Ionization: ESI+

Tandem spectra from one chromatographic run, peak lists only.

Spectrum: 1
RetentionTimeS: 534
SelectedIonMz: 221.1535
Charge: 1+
msms:
  - [105.0698, 226]
  - [119.0854, 350]
  - [121.1010, 272]
  - [133.1010, 225]
  - [135.1168, 289]
  - [147.0804, 239]
  - [147.1168, 232]
  - [149.0961, 124]
  - [161.0960, 285]
  - [161.1324, 438]
  - [163.1116, 162]
  - [165.0543, 147]
  - [171.1167, 236]
  - [175.1115, 131]
  - [179.1065, 278]
  - [189.0910, 103]
  - [189.1272, 486]
  - [221.1532, 1000]

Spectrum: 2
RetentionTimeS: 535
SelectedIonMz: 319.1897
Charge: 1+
msms:
  - [107.0854, 265]
  - [119.0854, 232]
  - [121.1013, 222]
  - [133.1009, 224]
  - [145.1015, 315]
  - [159.1170, 230]
  - [171.1165, 250]
  - [185.1321, 240]
  - [227.1427, 243]
  - [229.1226, 225]
  - [241.1583, 216]
  - [259.1321, 256]
  - [259.1678, 252]
  - [273.1847, 270]
  - [283.1686, 252]
  - [287.1637, 311]
  - [301.1792, 551]
  - [319.1896, 1000]

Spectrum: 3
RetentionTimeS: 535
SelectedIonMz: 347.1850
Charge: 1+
msms:
  - [105.0698, 180]
  - [107.0856, 190]
  - [109.0648, 170]
  - [119.0856, 228]
  - [133.1014, 171]
  - [135.0803, 190]
  - [157.1008, 172]
  - [159.1166, 178]
  - [171.1168, 166]
  - [187.1114, 168]
  - [269.1533, 216]
  - [283.1690, 197]
  - [287.1638, 206]
  - [301.1796, 226]
  - [315.1582, 215]
  - [329.1739, 348]
  - [329.2108, 166]
  - [347.1839, 1000]

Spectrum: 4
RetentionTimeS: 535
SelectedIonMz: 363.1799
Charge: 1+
msms:
  - [81.0698, 212]
  - [93.0699, 225]
  - [95.0490, 230]
  - [95.0854, 243]
  - [105.0698, 223]
  - [107.0855, 266]
  - [119.0855, 319]
  - [133.1012, 305]
  - [135.0802, 214]
  - [145.1013, 219]
  - [149.0960, 228]
  - [157.1012, 231]
  - [171.1165, 242]
  - [229.1227, 229]
  - [331.1531, 254]
  - [345.1736, 269]
  - [345.2027, 307]
  - [363.1776, 1000]

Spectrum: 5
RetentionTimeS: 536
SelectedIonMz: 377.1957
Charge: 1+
msms:
  - [93.0698, 183]
  - [95.0855, 261]
  - [107.0856, 210]
  - [109.0645, 229]
  - [109.1012, 246]
  - [119.0854, 221]
  - [135.0807, 198]
  - [145.1014, 210]
  - [157.1013, 177]
  - [159.1171, 180]
  - [173.0965, 188]
  - [285.1481, 177]
  - [299.1637, 210]
  - [317.1745, 186]
  - [345.1684, 301]
  - [359.1831, 265]
  - [359.2212, 193]
  - [377.1934, 1000]

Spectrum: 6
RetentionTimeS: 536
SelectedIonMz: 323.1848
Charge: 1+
msms:
  - [95.0855, 527]
  - [105.0698, 480]
  - [107.0853, 532]
  - [109.0647, 468]
  - [119.0854, 446]
  - [121.1010, 489]
  - [123.0801, 443]
  - [133.1010, 509]
  - [145.1010, 418]
  - [157.1010, 458]
  - [159.1167, 451]
  - [161.0959, 443]
  - [171.1167, 424]
  - [245.1531, 488]
  - [273.1483, 410]
  - [291.1584, 467]
  - [305.1737, 792]
  - [323.1842, 1000]

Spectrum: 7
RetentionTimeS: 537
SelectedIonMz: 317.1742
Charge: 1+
msms:
  - [81.0700, 196]
  - [95.0857, 159]
  - [107.0852, 169]
  - [109.0646, 187]
  - [119.0855, 188]
  - [133.1013, 161]
  - [135.0799, 160]
  - [145.1012, 166]
  - [157.1010, 206]
  - [171.1167, 216]
  - [197.1324, 161]
  - [211.1487, 167]
  - [239.1429, 180]
  - [257.1528, 246]
  - [271.1693, 299]
  - [299.1639, 359]
  - [299.1998, 200]
  - [317.1738, 1000]

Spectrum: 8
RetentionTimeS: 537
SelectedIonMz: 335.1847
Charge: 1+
msms:
  - [93.0698, 315]
  - [95.0855, 336]
  - [107.0852, 348]
  - [109.0647, 380]
  - [109.1013, 386]
  - [119.0855, 381]
  - [123.0804, 293]
  - [145.1008, 352]
  - [155.1064, 519]
  - [159.1164, 285]
  - [171.1157, 296]
  - [243.1369, 326]
  - [257.1535, 390]
  - [275.1640, 361]
  - [289.1794, 344]
  - [303.1583, 416]
  - [317.1742, 654]
  - [335.1836, 1000]

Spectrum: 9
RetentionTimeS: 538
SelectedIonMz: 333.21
msms:
  - [81.0699, 209]
  - [95.0489, 213]
  - [105.0699, 214]
  - [107.0854, 255]
  - [119.0855, 280]
  - [121.1011, 211]
  - [133.1010, 251]
  - [135.0802, 205]
  - [145.1012, 242]
  - [171.1167, 207]
  - [185.1323, 208]
  - [213.1274, 219]
  - [273.1487, 272]
  - [297.1841, 205]
  - [301.1442, 254]
  - [315.1586, 294]
  - [315.1953, 431]
  - [333.2060, 1000]

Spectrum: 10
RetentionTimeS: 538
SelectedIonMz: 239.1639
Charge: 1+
msms:
  - [85.0648, 397]
  - [95.0855, 34]
  - [105.0700, 34]
  - [107.0854, 34]
  - [109.0648, 224]
  - [109.1012, 57]
  - [119.0856, 50]
  - [123.0804, 37]
  - [133.1008, 43]
  - [137.0960, 400]
  - [151.0752, 175]
  - [155.1066, 34]
  - [161.0961, 50]
  - [165.0909, 49]
  - [179.1066, 200]
  - [193.1222, 409]
  - [221.1535, 436]
  - [239.1639, 1000]

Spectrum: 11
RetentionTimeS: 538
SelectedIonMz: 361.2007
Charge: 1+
msms:
  - [81.0699, 190]
  - [95.0857, 166]
  - [105.0700, 150]
  - [107.0853, 145]
  - [109.0647, 169]
  - [119.0854, 155]
  - [127.0390, 145]
  - [145.1010, 198]
  - [157.1009, 151]
  - [173.0955, 133]
  - [269.1535, 171]
  - [283.1689, 156]
  - [301.1794, 149]
  - [311.1640, 131]
  - [325.1797, 130]
  - [329.1744, 265]
  - [343.1902, 278]
  - [361.1995, 1000]

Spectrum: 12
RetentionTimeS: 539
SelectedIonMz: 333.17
msms:
  - [93.0700, 124]
  - [105.0698, 142]
  - [107.0855, 159]
  - [109.0648, 119]
  - [119.0853, 151]
  - [121.1011, 120]
  - [133.1010, 136]
  - [143.0855, 123]
  - [145.1010, 143]
  - [157.1008, 128]
  - [159.1166, 125]
  - [213.1274, 131]
  - [273.1834, 119]
  - [287.1635, 138]
  - [301.1434, 157]
  - [315.1582, 188]
  - [315.1950, 287]
  - [333.1671, 1000]

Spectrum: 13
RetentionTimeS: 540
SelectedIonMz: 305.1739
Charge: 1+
msms:
  - [95.0854, 180]
  - [107.0853, 205]
  - [109.0648, 171]
  - [119.0857, 177]
  - [145.1012, 171]
  - [157.1010, 201]
  - [159.1167, 167]
  - [171.1166, 200]
  - [179.0699, 180]
  - [187.1117, 161]
  - [203.1068, 166]
  - [213.1271, 164]
  - [241.1587, 163]
  - [245.1532, 237]
  - [259.1688, 328]
  - [269.1535, 158]
  - [287.1637, 406]
  - [305.1736, 1000]

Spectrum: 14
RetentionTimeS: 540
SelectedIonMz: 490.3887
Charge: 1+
msms:
  - [81.0699, 59]
  - [93.0700, 95]
  - [95.0491, 52]
  - [95.0856, 53]
  - [105.0696, 50]
  - [107.0852, 52]
  - [110.0964, 1000]
  - [121.1012, 52]
  - [133.1011, 30]
  - [184.0728, 54]
  - [472.3800, 191]
  - [490.3894, 453]

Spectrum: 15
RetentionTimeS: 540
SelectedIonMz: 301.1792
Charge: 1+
msms:
  - [95.0855, 80]
  - [107.0856, 82]
  - [119.0854, 80]
  - [135.0804, 68]
  - [145.1012, 69]
  - [149.0959, 68]
  - [157.1011, 82]
  - [171.1166, 70]
  - [183.1170, 76]
  - [195.1169, 85]
  - [197.1322, 94]
  - [199.1118, 97]
  - [237.1641, 179]
  - [240.2325, 88]
  - [255.1742, 94]
  - [265.1582, 121]
  - [283.1689, 419]
  - [301.1791, 1000]

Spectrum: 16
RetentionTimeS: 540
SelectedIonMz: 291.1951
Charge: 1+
msms:
  - [107.0854, 142]
  - [119.0856, 124]
  - [133.1011, 178]
  - [157.1011, 111]
  - [171.1167, 159]
  - [175.1116, 219]
  - [185.1324, 106]
  - [189.1275, 105]
  - [203.1428, 135]
  - [213.1633, 119]
  - [215.1429, 115]
  - [229.1584, 138]
  - [231.1383, 140]
  - [231.1740, 309]
  - [255.1742, 148]
  - [259.1319, 107]
  - [273.1844, 1000]
  - [291.1950, 492]

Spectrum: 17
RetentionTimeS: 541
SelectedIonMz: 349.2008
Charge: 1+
msms:
  - [81.0701, 374]
  - [93.0698, 316]
  - [105.0698, 341]
  - [107.0855, 452]
  - [119.0855, 316]
  - [121.1011, 376]
  - [133.1009, 396]
  - [157.1015, 349]
  - [159.1163, 377]
  - [171.1169, 364]
  - [185.0959, 348]
  - [199.1118, 347]
  - [271.1691, 307]
  - [285.1844, 347]
  - [299.1635, 329]
  - [317.1743, 356]
  - [331.1897, 560]
  - [349.1999, 1000]

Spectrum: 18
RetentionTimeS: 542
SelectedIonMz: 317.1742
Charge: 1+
msms:
  - [93.0699, 109]
  - [107.0856, 99]
  - [109.0647, 88]
  - [119.0852, 110]
  - [145.1007, 141]
  - [157.1009, 104]
  - [159.1166, 93]
  - [161.0959, 90]
  - [171.1170, 104]
  - [197.1330, 90]
  - [215.1059, 87]
  - [239.1431, 100]
  - [257.1537, 132]
  - [271.1689, 148]
  - [285.1481, 97]
  - [299.1635, 235]
  - [299.1994, 134]
  - [317.1735, 1000]

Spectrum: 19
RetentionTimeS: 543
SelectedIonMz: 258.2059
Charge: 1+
msms:
  - [81.0700, 103]
  - [83.0856, 66]
  - [93.0698, 37]
  - [95.0855, 75]
  - [97.1011, 54]
  - [107.0855, 82]
  - [111.0804, 33]
  - [121.1012, 53]
  - [163.1480, 198]
  - [173.1324, 78]
  - [180.1745, 204]
  - [181.1586, 96]
  - [198.1847, 36]
  - [208.1694, 64]
  - [226.1801, 1000]

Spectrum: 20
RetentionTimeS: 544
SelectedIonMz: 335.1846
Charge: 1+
msms:
  - [81.0700, 308]
  - [93.0699, 327]
  - [95.0855, 335]
  - [107.0855, 440]
  - [109.1010, 331]
  - [133.1008, 372]
  - [145.1011, 345]
  - [155.1061, 302]
  - [157.1014, 320]
  - [159.1169, 327]
  - [161.0959, 302]
  - [257.1532, 415]
  - [285.1478, 457]
  - [289.1794, 336]
  - [303.1587, 455]
  - [317.1743, 521]
  - [317.2107, 450]
  - [335.1836, 1000]

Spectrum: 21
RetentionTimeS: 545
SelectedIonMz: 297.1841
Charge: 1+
msms:
  - [95.0855, 110]
  - [107.0855, 141]
  - [119.0855, 350]
  - [121.1010, 146]
  - [133.1009, 162]
  - [145.1009, 237]
  - [159.1167, 229]
  - [163.1114, 115]
  - [173.1323, 113]
  - [177.0910, 120]
  - [191.1068, 170]
  - [201.1636, 109]
  - [205.1223, 163]
  - [209.1323, 167]
  - [247.1689, 412]
  - [251.1801, 205]
  - [265.1427, 190]
  - [297.1843, 1000]

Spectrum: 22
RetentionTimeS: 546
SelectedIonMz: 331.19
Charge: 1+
msms:
  - [93.0698, 154]
  - [105.0700, 148]
  - [107.0856, 164]
  - [133.1009, 140]
  - [145.1008, 171]
  - [157.1014, 159]
  - [171.1167, 229]
  - [183.1163, 141]
  - [211.1120, 143]
  - [225.1284, 145]
  - [253.1592, 147]
  - [267.1744, 151]
  - [271.1690, 300]
  - [285.1846, 297]
  - [295.1690, 195]
  - [299.1639, 159]
  - [313.1786, 541]
  - [331.1896, 1000]

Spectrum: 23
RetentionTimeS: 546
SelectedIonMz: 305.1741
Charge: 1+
msms:
  - [80.0495, 219]
  - [107.0854, 284]
  - [109.0647, 193]
  - [125.0959, 237]
  - [145.1013, 193]
  - [157.1011, 198]
  - [159.1167, 191]
  - [161.0960, 181]
  - [163.0751, 618]
  - [171.1168, 233]
  - [185.1320, 178]
  - [227.1426, 227]
  - [241.1586, 188]
  - [245.1529, 302]
  - [247.1330, 201]
  - [259.1691, 305]
  - [287.1634, 746]
  - [305.1736, 1000]

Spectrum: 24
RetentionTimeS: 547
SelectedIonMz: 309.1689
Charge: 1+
msms:
  - [107.0856, 96]
  - [109.1012, 209]
  - [119.0854, 112]
  - [121.1012, 114]
  - [147.1170, 93]
  - [161.0962, 99]
  - [171.1169, 107]
  - [189.1270, 113]
  - [217.1222, 108]
  - [231.1378, 131]
  - [245.1530, 122]
  - [249.1104, 108]
  - [249.1466, 127]
  - [259.1333, 95]
  - [277.1436, 141]
  - [291.1592, 680]
  - [291.1950, 101]
  - [309.1699, 1000]

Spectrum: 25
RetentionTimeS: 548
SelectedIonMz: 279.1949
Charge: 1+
msms:
  - [107.0854, 115]
  - [119.0854, 107]
  - [131.0853, 108]
  - [145.1012, 301]
  - [149.0233, 129]
  - [159.1168, 276]
  - [173.1325, 103]
  - [187.1115, 105]
  - [191.1063, 170]
  - [201.1273, 115]
  - [201.1635, 233]
  - [205.1221, 157]
  - [205.1584, 164]
  - [219.1379, 155]
  - [237.1281, 120]
  - [247.1690, 1000]
  - [261.1480, 127]
  - [279.1953, 194]

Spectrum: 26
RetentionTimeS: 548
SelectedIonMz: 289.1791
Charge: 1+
msms:
  - [107.0856, 173]
  - [109.0645, 215]
  - [119.0853, 179]
  - [131.0855, 159]
  - [145.1007, 237]
  - [151.0753, 238]
  - [159.1167, 179]
  - [161.0959, 304]
  - [171.1168, 217]
  - [173.0958, 178]
  - [187.1117, 218]
  - [215.1069, 213]
  - [229.1224, 221]
  - [229.1584, 200]
  - [231.1383, 195]
  - [243.1736, 191]
  - [271.1690, 618]
  - [289.1791, 1000]

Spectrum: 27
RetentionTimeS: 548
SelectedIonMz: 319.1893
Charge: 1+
msms:
  - [81.0699, 216]
  - [93.0697, 215]
  - [95.0854, 190]
  - [107.0856, 238]
  - [119.0855, 208]
  - [121.1010, 214]
  - [133.1010, 190]
  - [157.1013, 252]
  - [159.1168, 198]
  - [171.1169, 193]
  - [173.1320, 184]
  - [259.1318, 187]
  - [259.1685, 216]
  - [273.1844, 233]
  - [283.1687, 221]
  - [287.1638, 235]
  - [301.1789, 503]
  - [319.1889, 1000]

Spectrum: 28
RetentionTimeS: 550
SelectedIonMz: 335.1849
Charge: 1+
msms:
  - [85.0648, 151]
  - [111.0806, 62]
  - [115.0752, 111]
  - [149.0960, 170]
  - [187.1115, 70]
  - [189.0910, 68]
  - [201.1272, 85]
  - [203.1064, 75]
  - [213.1272, 420]
  - [227.1430, 73]
  - [233.1536, 114]
  - [245.1534, 1000]
  - [271.1689, 128]
  - [285.1844, 103]
  - [303.1587, 91]
  - [303.1941, 592]
  - [317.1742, 100]
  - [335.1833, 152]

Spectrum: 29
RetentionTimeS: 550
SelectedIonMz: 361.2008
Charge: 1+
msms:
  - [95.0854, 167]
  - [107.0854, 171]
  - [109.0648, 185]
  - [119.0855, 201]
  - [121.0645, 136]
  - [121.1009, 159]
  - [135.0802, 148]
  - [157.1008, 146]
  - [269.1528, 144]
  - [283.1688, 157]
  - [301.1428, 166]
  - [301.1798, 146]
  - [311.1635, 147]
  - [315.1946, 141]
  - [325.1792, 136]
  - [329.1747, 269]
  - [343.1904, 261]
  - [361.1992, 1000]

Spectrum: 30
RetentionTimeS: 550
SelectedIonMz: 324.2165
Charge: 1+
msms:
  - [95.0854, 58]
  - [97.0647, 104]
  - [109.0647, 53]
  - [113.0960, 199]
  - [151.0753, 80]
  - [155.1065, 1000]
  - [205.1223, 56]
  - [231.1379, 91]
  - [249.1483, 86]
  - [307.1888, 42]

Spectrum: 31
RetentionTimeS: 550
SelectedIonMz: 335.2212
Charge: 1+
msms:
  - [85.0648, 152]
  - [95.0854, 55]
  - [115.0752, 112]
  - [149.0960, 188]
  - [151.1115, 55]
  - [187.1116, 67]
  - [189.0909, 67]
  - [201.1271, 101]
  - [213.1272, 451]
  - [227.1431, 71]
  - [233.1534, 113]
  - [245.1533, 1000]
  - [271.1687, 110]
  - [285.1842, 125]
  - [303.1586, 71]
  - [303.1942, 612]
  - [317.1736, 58]
  - [335.2206, 56]

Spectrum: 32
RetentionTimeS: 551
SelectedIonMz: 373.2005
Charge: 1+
msms:
  - [81.0699, 160]
  - [95.0853, 174]
  - [105.0696, 222]
  - [107.0856, 188]
  - [109.0651, 163]
  - [125.0597, 256]
  - [131.0852, 170]
  - [145.1012, 289]
  - [147.1166, 165]
  - [157.1011, 159]
  - [159.1166, 346]
  - [169.1007, 218]
  - [171.1169, 178]
  - [183.1170, 158]
  - [253.1591, 211]
  - [327.1945, 187]
  - [355.1900, 283]
  - [373.1996, 1000]

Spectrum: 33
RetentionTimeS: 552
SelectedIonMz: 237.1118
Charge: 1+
msms:
  - [83.0501, 56]
  - [111.0440, 240]
  - [121.1010, 34]
  - [125.0596, 77]
  - [145.1011, 39]
  - [149.0959, 35]
  - [153.0545, 221]
  - [159.1168, 36]
  - [163.1116, 79]
  - [177.1272, 60]
  - [181.0495, 53]
  - [181.1220, 111]
  - [191.1065, 190]
  - [195.1014, 102]
  - [205.1224, 89]
  - [209.1171, 1000]
  - [219.1013, 33]
  - [237.1114, 115]

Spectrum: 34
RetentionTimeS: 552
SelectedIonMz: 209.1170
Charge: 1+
msms:
  - [83.0492, 145]
  - [84.9597, 87]
  - [93.0697, 61]
  - [97.0647, 77]
  - [107.0490, 65]
  - [107.0854, 71]
  - [109.0284, 89]
  - [111.0439, 259]
  - [121.1010, 67]
  - [125.0596, 179]
  - [135.0804, 61]
  - [145.1011, 62]
  - [149.0961, 107]
  - [153.0545, 283]
  - [163.1116, 136]
  - [181.1220, 290]
  - [191.1063, 256]
  - [209.1170, 1000]

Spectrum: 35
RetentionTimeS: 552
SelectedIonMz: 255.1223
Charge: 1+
msms:
  - [111.0440, 90]
  - [125.0596, 31]
  - [153.0545, 153]
  - [181.0495, 38]
  - [181.1221, 64]
  - [191.1065, 83]
  - [209.1171, 1000]
  - [237.1119, 311]

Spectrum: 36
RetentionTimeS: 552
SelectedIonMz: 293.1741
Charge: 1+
msms:
  - [111.0439, 77]
  - [119.0856, 48]
  - [133.1008, 47]
  - [145.1011, 51]
  - [149.0961, 53]
  - [153.0545, 163]
  - [159.1167, 48]
  - [163.1115, 50]
  - [181.0494, 246]
  - [191.1065, 219]
  - [209.1170, 679]
  - [219.1015, 118]
  - [233.1531, 51]
  - [237.1119, 1000]
  - [265.1790, 49]
  - [275.1638, 51]
  - [275.1999, 148]
  - [293.1736, 135]

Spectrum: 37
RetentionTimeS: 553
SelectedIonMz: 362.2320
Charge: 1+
msms:
  - [91.0540, 92]
  - [93.0698, 56]
  - [105.0698, 68]
  - [129.0699, 75]
  - [131.0855, 46]
  - [133.0647, 56]
  - [155.1065, 60]
  - [174.0913, 360]
  - [175.0750, 62]
  - [192.1018, 1000]
  - [210.1125, 555]
  - [316.1916, 46]
  - [327.1577, 53]
  - [330.1722, 46]
  - [344.2234, 136]
  - [345.1677, 51]
  - [345.1999, 52]
  - [362.2363, 304]

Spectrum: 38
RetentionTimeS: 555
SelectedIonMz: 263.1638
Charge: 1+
msms:
  - [105.0698, 363]
  - [107.0855, 334]
  - [119.0855, 511]
  - [131.0855, 262]
  - [143.0856, 300]
  - [145.1011, 1000]
  - [147.1169, 284]
  - [157.1012, 416]
  - [159.1168, 466]
  - [161.0961, 419]
  - [171.1162, 262]
  - [173.0960, 439]
  - [201.1635, 268]
  - [203.1065, 320]
  - [203.1428, 358]
  - [217.1585, 280]
  - [245.1533, 466]
  - [263.1638, 763]

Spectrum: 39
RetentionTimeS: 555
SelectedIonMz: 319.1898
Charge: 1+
msms:
  - [93.0697, 145]
  - [95.0855, 159]
  - [105.0698, 144]
  - [107.0855, 165]
  - [119.0853, 161]
  - [121.1009, 151]
  - [133.1013, 160]
  - [157.1008, 151]
  - [159.1169, 179]
  - [171.1166, 184]
  - [241.1586, 146]
  - [259.1688, 162]
  - [273.1844, 267]
  - [283.1689, 168]
  - [287.1638, 246]
  - [301.1791, 464]
  - [301.2151, 132]
  - [319.1889, 1000]

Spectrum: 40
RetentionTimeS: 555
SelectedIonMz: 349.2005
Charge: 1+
msms:
  - [93.0698, 417]
  - [107.0854, 652]
  - [119.0855, 450]
  - [121.1011, 396]
  - [123.0803, 392]
  - [133.1009, 384]
  - [145.1011, 423]
  - [157.1011, 442]
  - [159.1164, 444]
  - [257.1536, 583]
  - [257.1885, 430]
  - [271.1688, 428]
  - [285.1845, 401]
  - [303.1939, 592]
  - [313.1786, 415]
  - [317.1738, 398]
  - [331.1897, 748]
  - [349.1997, 1000]

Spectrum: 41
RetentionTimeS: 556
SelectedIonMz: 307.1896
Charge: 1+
msms:
  - [95.0855, 291]
  - [107.0854, 247]
  - [109.0648, 209]
  - [119.0856, 281]
  - [133.1010, 316]
  - [145.1013, 218]
  - [159.1168, 295]
  - [161.0958, 216]
  - [173.0959, 239]
  - [187.1116, 269]
  - [201.1271, 221]
  - [229.1227, 217]
  - [247.1320, 220]
  - [261.1847, 306]
  - [271.1689, 292]
  - [275.1622, 211]
  - [289.1792, 583]
  - [307.1892, 1000]

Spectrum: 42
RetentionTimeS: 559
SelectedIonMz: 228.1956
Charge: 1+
msms:
  - [81.0700, 396]
  - [83.0856, 370]
  - [93.0699, 115]
  - [95.0855, 1000]
  - [97.0648, 95]
  - [97.1012, 278]
  - [107.0854, 85]
  - [109.1012, 648]
  - [111.0805, 109]
  - [119.0854, 201]
  - [133.1011, 240]
  - [137.0961, 101]
  - [147.1167, 140]
  - [151.1480, 129]
  - [175.1481, 764]
  - [193.1585, 323]
  - [211.1692, 116]
  - [228.1963, 137]

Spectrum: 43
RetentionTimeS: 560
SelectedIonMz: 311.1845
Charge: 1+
msms:
  - [81.0698, 43]
  - [95.0855, 39]
  - [107.0853, 43]
  - [111.0440, 61]
  - [133.1009, 41]
  - [145.1011, 41]
  - [149.0964, 38]
  - [153.0547, 80]
  - [157.1012, 41]
  - [181.0500, 38]
  - [191.1065, 82]
  - [209.1170, 1000]
  - [219.1012, 49]
  - [219.1379, 39]
  - [237.1118, 814]
  - [255.1225, 151]
  - [279.1588, 44]
  - [293.1722, 79]

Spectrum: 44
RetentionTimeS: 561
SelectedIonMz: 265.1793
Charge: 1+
msms:
  - [107.0854, 182]
  - [131.0855, 190]
  - [133.1012, 207]
  - [145.1011, 308]
  - [149.0960, 188]
  - [159.1166, 316]
  - [163.1118, 180]
  - [173.0959, 222]
  - [187.1113, 276]
  - [189.1273, 219]
  - [191.1066, 279]
  - [201.1637, 281]
  - [205.1220, 304]
  - [219.1744, 553]
  - [229.1585, 562]
  - [233.1176, 181]
  - [247.1690, 1000]
  - [265.1797, 325]

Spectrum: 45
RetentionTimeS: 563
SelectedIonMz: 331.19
msms:
  - [107.0854, 194]
  - [119.0853, 201]
  - [131.0855, 126]
  - [133.1011, 130]
  - [145.1011, 186]
  - [157.1013, 134]
  - [159.1167, 159]
  - [171.1166, 140]
  - [173.0956, 128]
  - [183.1164, 159]
  - [187.1117, 131]
  - [211.1480, 135]
  - [257.1535, 152]
  - [271.1689, 229]
  - [285.1849, 255]
  - [299.1636, 150]
  - [313.1792, 415]
  - [331.1892, 1000]

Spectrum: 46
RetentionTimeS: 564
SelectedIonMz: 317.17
msms:
  - [93.0698, 154]
  - [105.0698, 145]
  - [107.0856, 174]
  - [119.0854, 157]
  - [121.1010, 160]
  - [133.1008, 169]
  - [159.1165, 158]
  - [171.1167, 162]
  - [183.1170, 146]
  - [225.1275, 158]
  - [239.1439, 159]
  - [243.1373, 149]
  - [257.1535, 249]
  - [271.1688, 205]
  - [285.1481, 217]
  - [299.1634, 333]
  - [299.1996, 224]
  - [317.1732, 1000]

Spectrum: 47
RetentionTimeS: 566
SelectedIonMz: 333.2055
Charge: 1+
msms:
  - [91.0542, 211]
  - [93.0698, 160]
  - [95.0856, 174]
  - [107.0855, 214]
  - [119.0854, 172]
  - [133.1010, 176]
  - [135.0803, 163]
  - [145.1013, 187]
  - [149.0962, 160]
  - [157.1012, 176]
  - [159.1166, 156]
  - [161.0961, 149]
  - [171.1167, 157]
  - [287.1289, 194]
  - [287.1986, 228]
  - [297.1843, 150]
  - [315.1949, 325]
  - [333.2068, 1000]

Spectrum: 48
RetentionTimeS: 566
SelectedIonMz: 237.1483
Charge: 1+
msms:
  - [105.0699, 142]
  - [107.0854, 129]
  - [119.0854, 222]
  - [121.1010, 198]
  - [123.1166, 140]
  - [131.0855, 218]
  - [133.1011, 203]
  - [135.1167, 157]
  - [159.1167, 893]
  - [161.1323, 863]
  - [163.1116, 146]
  - [173.1324, 184]
  - [177.1272, 316]
  - [187.1117, 172]
  - [191.1429, 311]
  - [205.1222, 1000]
  - [219.1379, 890]
  - [237.1480, 402]

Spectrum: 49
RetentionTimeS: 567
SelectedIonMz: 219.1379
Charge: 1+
msms:
  - [105.0698, 37]
  - [117.0696, 34]
  - [131.0855, 66]
  - [135.0800, 38]
  - [145.1011, 64]
  - [159.0804, 64]
  - [159.1168, 188]
  - [163.0753, 36]
  - [173.0965, 35]
  - [173.1324, 56]
  - [177.0909, 104]
  - [187.1116, 103]
  - [190.0986, 55]
  - [191.1062, 37]
  - [191.1429, 59]
  - [201.1274, 52]
  - [204.1144, 94]
  - [219.1380, 1000]

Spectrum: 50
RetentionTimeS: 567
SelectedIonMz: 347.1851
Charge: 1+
msms:
  - [81.0700, 197]
  - [93.0698, 191]
  - [105.0698, 210]
  - [107.0855, 214]
  - [109.1013, 219]
  - [118.0862, 353]
  - [119.0855, 184]
  - [121.1009, 185]
  - [145.1011, 256]
  - [157.1012, 189]
  - [269.1533, 215]
  - [283.1689, 180]
  - [287.1638, 179]
  - [301.1788, 181]
  - [315.1577, 261]
  - [329.1735, 262]
  - [329.2111, 219]
  - [347.1832, 1000]

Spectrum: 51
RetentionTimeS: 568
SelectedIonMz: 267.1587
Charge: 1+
msms:
  - [95.0855, 85]
  - [105.0697, 68]
  - [109.0650, 75]
  - [123.0805, 82]
  - [133.1009, 70]
  - [135.0804, 67]
  - [147.1169, 68]
  - [151.0753, 107]
  - [161.0960, 70]
  - [165.0908, 167]
  - [175.1115, 81]
  - [179.0701, 1000]
  - [189.1272, 81]
  - [207.1010, 125]
  - [207.1375, 94]
  - [211.0962, 82]
  - [235.1328, 643]
  - [267.1564, 155]

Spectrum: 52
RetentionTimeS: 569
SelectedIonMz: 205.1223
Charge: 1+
msms:
  - [105.0698, 74]
  - [107.0854, 45]
  - [117.0698, 57]
  - [119.0855, 87]
  - [121.1010, 46]
  - [131.0854, 403]
  - [132.0930, 43]
  - [133.1010, 46]
  - [144.0932, 64]
  - [145.1011, 85]
  - [149.0963, 79]
  - [159.1168, 813]
  - [161.1324, 61]
  - [163.0754, 45]
  - [163.1115, 49]
  - [177.1273, 90]
  - [187.1115, 173]
  - [205.1222, 1000]

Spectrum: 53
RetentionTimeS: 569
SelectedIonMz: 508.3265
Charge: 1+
msms:
  - [86.0965, 48]
  - [104.1069, 1000]
  - [132.1018, 224]
  - [178.1072, 48]
  - [508.3270, 686]

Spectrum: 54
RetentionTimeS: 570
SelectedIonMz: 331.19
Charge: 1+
msms:
  - [93.0698, 276]
  - [105.0699, 162]
  - [107.0854, 182]
  - [109.1012, 177]
  - [119.0853, 169]
  - [123.0803, 157]
  - [133.1010, 153]
  - [145.1011, 199]
  - [151.0752, 194]
  - [151.1118, 177]
  - [171.1165, 169]
  - [253.1584, 178]
  - [271.1690, 233]
  - [285.1845, 260]
  - [295.1684, 156]
  - [299.1633, 158]
  - [313.1791, 401]
  - [331.1892, 1000]

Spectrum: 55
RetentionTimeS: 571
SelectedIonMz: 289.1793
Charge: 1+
msms:
  - [109.0646, 152]
  - [119.0855, 146]
  - [133.1009, 136]
  - [145.1011, 135]
  - [151.0753, 456]
  - [159.1169, 178]
  - [161.0963, 178]
  - [171.1167, 456]
  - [173.0958, 176]
  - [187.1113, 181]
  - [189.1271, 174]
  - [215.1073, 157]
  - [229.1231, 172]
  - [229.1584, 223]
  - [231.1379, 165]
  - [243.1747, 156]
  - [271.1689, 430]
  - [289.1793, 1000]

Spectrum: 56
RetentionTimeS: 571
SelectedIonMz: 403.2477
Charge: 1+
msms:
  - [93.0697, 494]
  - [95.0490, 470]
  - [95.0853, 933]
  - [105.0699, 864]
  - [107.0855, 618]
  - [109.0646, 590]
  - [109.1010, 564]
  - [119.0857, 560]
  - [121.0648, 583]
  - [121.1014, 525]
  - [133.1014, 1000]
  - [137.0959, 492]
  - [147.0802, 560]
  - [149.0964, 536]
  - [151.0756, 627]
  - [157.1015, 478]
  - [371.1825, 503]
  - [403.2484, 957]

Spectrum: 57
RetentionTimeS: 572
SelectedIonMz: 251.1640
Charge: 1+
msms:
  - [119.0855, 41]
  - [131.0854, 91]
  - [145.1011, 119]
  - [173.1324, 527]
  - [191.1429, 120]
  - [219.1380, 1000]
  - [251.1629, 123]

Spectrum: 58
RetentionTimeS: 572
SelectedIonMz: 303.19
msms:
  - [95.0855, 639]
  - [105.0698, 550]
  - [119.0855, 529]
  - [123.0804, 585]
  - [133.1010, 611]
  - [145.1013, 452]
  - [151.0755, 920]
  - [157.1010, 460]
  - [159.1168, 461]
  - [161.0962, 798]
  - [179.1064, 479]
  - [183.1168, 485]
  - [187.1114, 477]
  - [229.1232, 528]
  - [243.1373, 533]
  - [261.1482, 693]
  - [285.1483, 453]
  - [285.1844, 1000]

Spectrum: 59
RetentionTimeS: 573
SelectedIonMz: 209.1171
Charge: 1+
msms:
  - [81.0699, 30]
  - [84.9598, 48]
  - [93.0699, 68]
  - [95.0856, 41]
  - [107.0854, 85]
  - [121.0646, 44]
  - [121.1011, 88]
  - [131.0857, 47]
  - [135.0804, 92]
  - [135.1165, 52]
  - [145.1015, 42]
  - [149.0592, 36]
  - [149.0961, 164]
  - [149.1324, 41]
  - [163.1116, 85]
  - [191.1065, 1000]
  - [191.1421, 60]
  - [209.1172, 200]

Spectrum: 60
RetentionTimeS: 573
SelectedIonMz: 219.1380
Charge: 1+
msms:
  - [105.0696, 66]
  - [107.0853, 56]
  - [119.0855, 76]
  - [131.0854, 138]
  - [133.1010, 59]
  - [135.0804, 73]
  - [145.1012, 179]
  - [159.0805, 85]
  - [159.1168, 203]
  - [173.0958, 74]
  - [173.1324, 304]
  - [177.0908, 98]
  - [187.1116, 77]
  - [191.1430, 87]
  - [201.0905, 50]
  - [201.1273, 77]
  - [204.1146, 55]
  - [219.1379, 1000]
